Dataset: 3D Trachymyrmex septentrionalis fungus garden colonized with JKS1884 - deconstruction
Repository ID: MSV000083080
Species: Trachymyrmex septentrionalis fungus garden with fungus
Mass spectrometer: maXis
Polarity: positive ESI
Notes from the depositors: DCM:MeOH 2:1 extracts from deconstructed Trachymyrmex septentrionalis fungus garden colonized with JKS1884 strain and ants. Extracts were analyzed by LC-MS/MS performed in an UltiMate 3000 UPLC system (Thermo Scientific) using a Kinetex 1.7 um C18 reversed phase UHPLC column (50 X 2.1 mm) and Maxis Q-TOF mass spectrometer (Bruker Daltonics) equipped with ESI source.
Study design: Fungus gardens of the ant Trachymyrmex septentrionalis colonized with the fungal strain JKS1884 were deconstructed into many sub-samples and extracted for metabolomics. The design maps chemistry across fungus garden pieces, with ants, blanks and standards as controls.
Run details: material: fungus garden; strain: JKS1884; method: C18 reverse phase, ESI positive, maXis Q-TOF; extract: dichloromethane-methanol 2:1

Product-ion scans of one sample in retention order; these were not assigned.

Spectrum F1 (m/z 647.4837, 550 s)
207.0990 10
209.1154 2
211.0552 3
241.1464 2
263.1268 16
313.2707 3
314.2719 2
335.1411 4
335.2502 2
407.2809 3
519.2817 2
519.3665 100
520.3665 29
521.3712 5
559.3992 3
647.4756 4

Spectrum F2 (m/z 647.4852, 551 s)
207.0992 13
263.1247 14
313.2722 3
335.1513 2
335.2546 2
407.2720 2
449.3242 2
519.3651 100
520.3685 26
521.3674 6
647.4933 2

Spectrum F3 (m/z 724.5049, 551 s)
206.1917 44
234.2194 26
439.2032 27
493.2505 25
495.2629 25
511.2654 58
549.3210 61
551.3268 32
567.3186 100
568.3325 32
605.3745 44
606.3820 32
623.3850 83
624.3850 62
661.4413 83
662.4420 35
679.4492 82
680.4522 25

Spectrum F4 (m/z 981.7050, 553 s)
335.2148 14
489.2828 21
640.4073 14
669.4714 27
741.4889 53
742.4951 21
764.5134 18
780.5822 15
781.5225 34
782.5239 19
794.5261 15
805.5180 22
875.5934 25
876.6013 18
893.6143 100
894.6179 47
963.6920 17
981.6959 57

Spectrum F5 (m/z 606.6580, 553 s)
123.1094 2
195.0996 3
227.1251 2
267.2670 10
284.3308 5
296.3305 5
300.3225 4
323.3260 7
324.3331 3
352.3951 3
433.3091 3
508.4072 2
590.6237 3
591.6542 3
604.5439 2
604.6323 5
604.6757 4
606.6530 100

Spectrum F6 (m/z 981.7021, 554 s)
335.2154 37
573.3710 26
611.3984 26
629.3942 25
711.4725 26
723.4888 26
724.4905 24
741.4931 65
742.5132 49
764.5042 30
781.5167 56
782.5170 25
805.5263 32
875.5999 34
893.6188 100
894.6248 68
963.6970 30
981.7006 62

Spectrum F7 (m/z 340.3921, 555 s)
135.1151 8
138.1290 2
157.0868 2
179.0779 2
200.2032 2
212.2361 2
242.2392 2
303.2307 2
321.3285 2
322.3516 4
323.3601 3
338.3356 13
338.3804 2
340.3910 100

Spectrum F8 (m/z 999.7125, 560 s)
181.0476 27
281.1359 25
335.2200 23
353.1559 32
433.2561 31
517.2730 25
517.3512 24
587.3546 25
629.3693 32
763.4717 24
781.4847 46
782.4896 32
823.5419 48
824.5361 32
893.6119 36
911.6255 100
912.6270 62
999.7101 65

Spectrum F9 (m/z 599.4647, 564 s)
109.1019 4
135.1199 5
149.1390 4
195.1022 6
280.2591 4
282.2811 6
282.3312 4
299.1982 4
310.3094 7
312.3213 5
317.2074 100
318.2134 19
547.2601 4
595.6980 4
596.5978 6
596.6400 6
596.6857 12
599.4639 78

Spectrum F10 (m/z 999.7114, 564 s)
557.3547 18
589.3371 52
629.3660 100
630.3693 36
685.4600 19
723.4523 19
741.4543 78
742.4710 22
743.4627 24
759.5075 17
783.4985 29
853.5827 20
869.5698 18
871.5960 34
872.5933 48
911.6243 18
912.6193 17
999.7180 49

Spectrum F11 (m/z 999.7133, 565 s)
317.2075 21
539.3409 21
559.3231 23
589.3331 46
590.3298 26
629.3689 100
630.3674 48
685.4653 19
723.4457 24
741.4681 31
742.4564 32
743.4753 25
853.5840 21
871.5911 50
872.5994 32
873.6026 20
909.6103 31
999.7194 65

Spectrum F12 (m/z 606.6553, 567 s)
267.2661 7
268.2651 5
282.3124 3
284.3262 6
295.3096 3
296.3330 5
297.3324 4
298.3409 3
323.3304 6
324.3415 5
352.3917 8
437.1801 2
495.2662 3
547.2592 2
590.6573 4
604.4106 2
604.6724 9
606.6548 100

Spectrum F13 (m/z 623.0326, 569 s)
289.9439 7
329.9580 7
331.9506 16
351.9570 12
393.9687 28
395.9686 7
413.9770 16
415.9742 17
455.9880 24
457.9789 8
475.9951 20
477.9896 46
478.9891 8
540.0060 87
541.0084 11
558.0154 33
620.7052 93
623.0323 100

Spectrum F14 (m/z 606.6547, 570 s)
109.1053 2
121.1050 3
267.2651 8
268.2711 2
284.3188 3
296.3279 7
300.3278 2
323.3293 7
328.3614 2
341.3947 2
352.3560 2
352.3939 4
356.3891 4
590.6475 2
603.4484 2
604.4936 4
604.6307 2
606.6569 100

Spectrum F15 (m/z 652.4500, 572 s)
328.3578 5
383.1419 10
439.2013 43
440.2034 10
460.3011 3
495.2666 100
496.2665 38
497.2795 5
551.3289 54
552.3315 22
553.3418 3
607.3908 25
608.4001 14
648.7347 6
649.4936 4
649.7361 12
650.6786 4
650.7437 3

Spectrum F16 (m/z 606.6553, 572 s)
267.2656 11
284.3276 3
296.3296 8
323.3267 10
324.3362 4
327.0778 4
328.3585 4
352.3928 6
383.1413 12
439.2052 22
440.2088 4
495.2620 26
496.2627 10
551.3288 9
552.3266 4
590.6408 4
604.6662 7
606.6548 100

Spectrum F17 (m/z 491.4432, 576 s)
113.0630 5
139.0396 3
173.1176 4
207.2141 3
226.8876 5
242.2842 4
249.1208 4
283.1578 4
289.1333 4
313.2083 4
318.8091 3
374.4541 3
413.0833 3
453.7916 3
488.4623 5
489.0020 3
489.4281 25
491.4450 100

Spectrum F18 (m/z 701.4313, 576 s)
119.0881 1
147.1230 3
163.1412 1
175.0779 2
245.1582 1
251.1838 1
282.2773 1
283.2874 1
287.2430 1
309.1277 1
355.0694 1
396.2340 1
578.5294 2
601.5158 1
667.4928 2
699.4092 2
699.4946 1
701.4297 100

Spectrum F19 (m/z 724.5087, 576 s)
201.1273 7
399.1396 4
455.1944 11
497.2772 11
511.2596 76
512.2577 26
513.2681 5
567.3226 100
568.3262 30
569.3345 8
623.3038 5
623.3864 81
624.3858 36
625.3876 10
679.4478 67
680.4508 24
681.4591 7
722.5910 7

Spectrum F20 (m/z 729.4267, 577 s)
120.9652 7
163.1151 7
175.1131 8
201.1225 7
219.0049 10
233.1521 20
303.0971 8
367.2839 6
441.2154 13
497.2807 100
498.2870 35
501.3580 11
502.3532 8
597.4784 13
599.3333 6
600.3525 7
613.4794 7
614.4869 6

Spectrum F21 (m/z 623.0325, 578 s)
247.9317 10
282.2822 10
289.9427 10
300.3292 21
331.9538 8
349.9671 6
393.9691 21
413.9781 20
415.9736 11
455.9865 23
457.9832 10
475.9934 24
477.9875 54
540.0068 100
541.0087 8
558.0146 25
620.7095 68
623.0317 67

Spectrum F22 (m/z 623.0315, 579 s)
247.9353 7
300.3241 10
331.9513 12
373.9667 7
391.9738 6
393.9688 15
413.9751 20
415.9700 14
455.9889 21
475.9922 26
477.9882 40
478.9787 7
540.0063 93
541.0103 14
558.0173 30
559.0204 7
620.7090 59
623.0338 100

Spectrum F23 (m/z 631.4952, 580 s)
362.1877 6
418.2501 22
419.2536 5
474.3115 100
475.3146 27
476.3193 5
530.3756 67
531.3779 24
532.3782 5
586.4370 39
587.4402 17
588.4454 3

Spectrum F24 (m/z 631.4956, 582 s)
117.0745 5
135.0684 3
190.0542 4
282.1584 3
362.1927 11
374.3013 5
418.2522 22
419.2424 5
474.3142 100
475.3153 28
476.3232 4
530.3737 57
531.3812 15
532.3801 8
586.4364 40
587.4396 15
593.4174 5
629.5367 4

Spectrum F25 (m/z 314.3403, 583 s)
114.1254 3
142.1596 2
198.2177 5
212.2346 7
226.2553 8
227.2523 4
244.2597 7
254.2841 10
268.2997 4
282.3139 100
283.3196 16
284.3266 3
314.3428 8

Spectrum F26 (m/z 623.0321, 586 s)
291.9403 7
300.2910 7
300.3278 29
301.3313 7
331.9579 9
393.9677 21
413.9746 13
415.9716 17
455.9879 19
457.9876 10
475.9941 18
477.9874 38
478.9711 7
540.0054 100
541.0150 14
558.0206 27
620.7074 94
623.0334 75

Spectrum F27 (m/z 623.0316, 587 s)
282.2781 7
289.9335 6
300.3251 21
331.9510 11
351.9588 9
353.9586 8
393.9700 16
413.9738 18
415.9738 14
455.9855 13
457.9839 10
475.9988 19
477.9863 33
540.0065 100
541.0252 7
558.0175 26
620.7053 87
623.0327 69

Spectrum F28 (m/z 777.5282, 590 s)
405.3185 9
433.3031 100
434.3054 29
435.3127 9
492.3166 36
493.3141 10
493.3380 12
505.3293 20
506.3329 17
519.3376 8
575.4036 10
576.4098 16
605.4203 26
606.4119 13
648.3298 9
661.4443 14
775.5909 10
777.5199 29

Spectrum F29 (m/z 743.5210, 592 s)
315.1929 4
333.2061 7
335.2205 6
431.2932 6
433.3065 100
434.3108 37
505.3232 5
506.3443 7
547.3912 5
616.4448 6
617.4230 13
618.4373 4
655.4293 12
656.4507 6
657.4603 14
658.4476 4
697.4791 8
743.5224 12

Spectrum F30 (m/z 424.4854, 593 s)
112.1092 2
172.1690 2
172.2047 2
256.2646 2
268.2715 2
272.2911 2
282.3149 2
284.3284 2
298.3153 2
314.3020 2
338.3785 5
340.4192 2
352.3554 6
364.3961 2
368.3861 2
422.4227 2
422.4675 7
424.4844 100

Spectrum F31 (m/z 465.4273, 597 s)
149.0222 1
169.0977 1
183.1721 2
186.2209 2
191.0352 1
212.2401 1
291.1570 1
296.3140 1
297.2392 1
299.3610 1
333.2317 1
338.3777 3
347.3029 1
356.3861 4
360.1750 1
371.3037 1
422.3541 1
465.4267 100

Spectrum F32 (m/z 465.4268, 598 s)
135.0798 1
146.1084 1
190.9833 1
193.0513 1
244.0937 1
254.2774 1
256.2984 1
282.3093 2
296.3429 1
336.3797 1
338.3768 6
340.3980 2
356.3596 2
356.3892 4
424.4148 1
429.4251 1
463.2425 1
465.4261 100

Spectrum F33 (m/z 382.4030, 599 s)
98.1029 1
100.0758 1
100.1152 1
114.0966 1
137.1369 1
142.1249 1
211.9654 1
256.2631 1
312.3281 1
326.3370 1
338.3807 1
339.3766 1
340.3914 4
341.3621 1
341.3980 2
364.3918 1
380.4226 11
382.4028 100

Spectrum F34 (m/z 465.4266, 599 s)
170.1609 2
183.1741 2
184.2027 1
195.1053 1
233.1281 1
268.2907 2
270.3132 3
272.1065 2
338.3299 1
338.3778 6
340.3928 4
356.3864 5
424.5056 2
463.4431 2
465.4278 100

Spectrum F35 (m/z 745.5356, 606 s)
229.1181 3
247.1329 11
335.2181 15
379.3366 3
433.3068 100
434.3091 23
435.3174 9
492.3206 5
505.3160 3
616.4499 3
629.4520 4
630.4708 2
657.4440 38
658.4534 20
659.4598 4
727.5331 6
728.5242 3
745.5361 10

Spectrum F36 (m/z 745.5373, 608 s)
247.1299 5
317.2083 2
335.2174 13
336.2216 2
433.3057 100
434.3094 30
435.3140 5
492.3183 13
493.3251 4
505.3288 9
506.3305 3
616.4476 3
657.4472 34
658.4497 14
659.4520 3
727.5274 5
728.5299 3
745.5327 9

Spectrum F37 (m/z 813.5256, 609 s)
269.1130 20
323.1977 12
335.2164 15
339.1930 33
341.2001 41
357.2015 24
433.2341 11
433.3069 100
434.3127 38
449.2989 17
450.3019 14
492.3172 15
505.3257 11
657.4525 15
746.5421 12
767.5259 71
768.5186 29
769.5222 12

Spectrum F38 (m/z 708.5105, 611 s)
383.1411 3
439.2031 20
440.2065 5
495.2654 94
496.2684 31
497.2730 4
551.3286 100
552.3311 32
553.3336 6
607.3889 80
608.3947 31
609.3967 6
663.4536 46
664.4573 19
665.4623 5

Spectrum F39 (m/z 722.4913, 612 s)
439.2013 9
440.2022 3
495.2641 49
496.2668 16
497.2666 4
551.3267 48
552.3311 19
553.3378 3
607.3902 37
608.3945 12
609.3942 3
663.4536 14
664.4568 6
685.4355 100
686.4421 4

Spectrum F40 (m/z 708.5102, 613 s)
439.2013 18
440.2062 7
495.1731 6
495.2645 93
496.2682 36
497.2645 10
551.3291 100
552.3297 38
553.3321 5
607.3907 93
608.3983 28
609.3900 8
663.4536 45
664.4603 17
665.4636 4

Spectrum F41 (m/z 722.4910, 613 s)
383.1446 3
439.2003 13
440.2018 3
495.2640 69
496.2671 19
497.2788 4
551.3252 59
552.3329 23
553.3366 5
607.3895 42
608.3903 16
609.3999 3
663.4512 23
664.4556 8
665.4470 2
685.3267 2
685.4325 100
686.4467 4

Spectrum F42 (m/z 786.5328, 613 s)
122.0975 5
123.0930 24
124.0539 3
124.0880 100
125.0866 16
439.1689 3
495.1809 4
495.2654 28
496.2649 5
497.2697 5
551.3245 22
552.3384 11
607.3859 35
608.3939 10
609.3971 4
663.4537 21
664.4472 8
665.4543 6

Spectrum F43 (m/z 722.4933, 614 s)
439.2034 10
440.2031 3
495.2642 50
496.2699 15
497.2686 4
551.3275 48
552.3306 15
553.3309 3
607.3898 36
608.3923 14
609.3954 2
663.4523 16
664.4536 8
685.3393 2
685.4344 100
686.4373 6

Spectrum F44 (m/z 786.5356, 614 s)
109.1044 2
122.0974 3
123.0936 19
124.0881 100
125.0873 15
126.0675 2
495.2662 18
496.2563 3
551.3282 22
552.3239 6
553.3309 4
607.3891 26
608.3979 10
663.4550 8
664.4587 4
665.4657 3

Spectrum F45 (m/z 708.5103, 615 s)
383.1401 2
439.2026 17
440.2039 4
495.2650 94
496.2679 29
497.2707 5
551.3270 100
552.3312 38
553.3349 6
607.3906 97
608.3939 35
609.3965 7
663.4514 60
664.4575 25
665.4596 6

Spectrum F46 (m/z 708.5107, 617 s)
439.2021 16
440.2101 4
495.2649 98
496.2691 30
497.2714 4
551.3268 100
552.3307 35
553.3335 6
607.3902 78
608.3942 32
609.4020 7
663.4541 40
664.4576 18
665.4657 5

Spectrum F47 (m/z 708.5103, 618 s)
383.1399 3
439.2033 20
440.2060 5
495.2654 93
496.2678 30
497.2751 5
551.3268 100
552.3300 33
553.3325 8
607.3899 71
608.3948 25
609.3964 5
663.4527 49
664.4552 17
665.4592 5

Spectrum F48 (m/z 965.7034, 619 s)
335.2177 29
525.3529 34
685.4655 57
697.4629 32
707.4927 27
708.4891 24
725.4955 87
726.5012 42
749.4930 100
750.5099 51
819.5757 60
820.5866 24
837.5846 81
838.5948 38
839.5929 23
877.6183 69
878.6201 42
965.7084 40

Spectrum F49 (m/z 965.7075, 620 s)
207.0945 18
525.3535 21
669.4633 19
685.4691 31
697.4697 16
707.4850 29
708.4979 36
709.4869 15
725.4954 100
726.4929 52
749.4983 25
750.5012 16
819.5834 22
820.5846 20
821.5935 16
837.5864 65
838.5828 42
965.7151 20

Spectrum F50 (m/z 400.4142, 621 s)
185.0823 4
189.1188 4
201.1484 4
228.0181 4
254.2843 4
255.2840 4
260.0859 4
282.3142 100
283.3214 22
284.3337 32
285.3531 5
300.3274 12
325.1535 3
342.1851 4
344.3529 34
345.3654 7
346.3573 4
398.4429 5

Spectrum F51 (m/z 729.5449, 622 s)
319.2214 6
433.3059 71
434.3088 14
435.3175 6
451.3094 2
502.3657 3
591.5153 2
685.4346 100
686.4388 90
687.4373 23
688.4455 3
711.5377 3
727.5235 4
729.5446 27

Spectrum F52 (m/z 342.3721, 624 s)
97.1055 6
114.1251 10
184.2033 7
216.2305 8
240.2705 8
254.2511 5
254.2846 100
255.2400 6
255.2876 19
256.2982 20
272.2961 25
273.2945 11
282.2857 8
282.3173 21
283.3240 15
310.3475 13
340.3913 65
342.3713 13

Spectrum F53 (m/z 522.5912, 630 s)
200.2373 2
239.2378 6
240.2393 2
256.3015 4
267.2656 4
268.2995 3
270.3167 5
282.3133 5
296.3313 8
298.3142 2
300.3282 4
328.3596 5
329.3610 3
352.3516 8
356.3831 3
370.3688 4
520.5759 7
522.5936 100

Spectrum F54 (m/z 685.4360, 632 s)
111.1200 2
118.0871 2
165.0585 2
165.0904 2
202.1924 2
253.1003 1
280.2349 2
313.2737 2
337.2775 2
359.2486 4
456.3632 2
553.3274 2
596.4659 2
615.4946 35
616.5005 14
617.4901 2
683.3209 1
685.4330 100

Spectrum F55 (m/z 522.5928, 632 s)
239.2334 43
267.2648 28
268.2953 25
270.3154 56
271.3237 21
272.2971 22
282.3174 24
296.3278 52
328.3549 67
329.3590 19
352.3519 63
354.3744 22
356.3870 18
370.3624 100
506.5596 17
519.4725 17
520.5347 17
520.5779 54

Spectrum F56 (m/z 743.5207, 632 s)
142.9506 3
333.2030 39
334.2073 9
335.2183 3
339.1962 3
377.3185 3
378.3254 5
393.3146 3
433.3080 100
434.3089 32
435.3081 4
449.2631 3
449.2920 4
492.3270 8
505.3264 6
575.4144 5
615.4991 3
743.5257 19

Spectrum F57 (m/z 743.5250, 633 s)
307.1684 3
333.2039 41
334.2052 10
335.2166 4
377.3213 12
433.3074 100
434.3097 28
435.3245 5
451.3115 4
492.3203 9
493.3256 3
505.3305 7
506.3328 5
524.3074 3
575.3888 3
617.4232 2
657.4509 4
743.5168 21

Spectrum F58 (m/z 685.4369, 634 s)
163.1491 2
225.0671 2
235.1545 3
261.1567 3
290.2497 2
295.1804 2
335.2218 2
408.4249 2
431.3143 2
441.3896 2
529.3083 2
615.4389 5
615.4977 25
616.4990 7
617.5066 3
618.5256 3
640.5819 3
685.4399 100

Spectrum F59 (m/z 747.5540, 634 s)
307.1671 5
333.2037 9
334.2091 4
337.2322 4
433.3074 100
434.3135 30
435.3255 5
449.2933 5
451.2870 4
492.3216 23
493.3250 10
505.3300 15
506.3354 4
524.3045 4
617.4170 26
618.4262 18
744.5107 5
747.5532 17

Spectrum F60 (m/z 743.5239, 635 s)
175.1125 5
207.0965 5
253.1990 4
307.1664 4
333.2049 39
334.2052 5
377.3178 9
378.3199 4
409.2374 3
433.3066 100
434.3122 17
492.3207 12
505.3318 12
510.3209 3
547.3799 3
617.4168 29
729.5384 4
743.5192 15
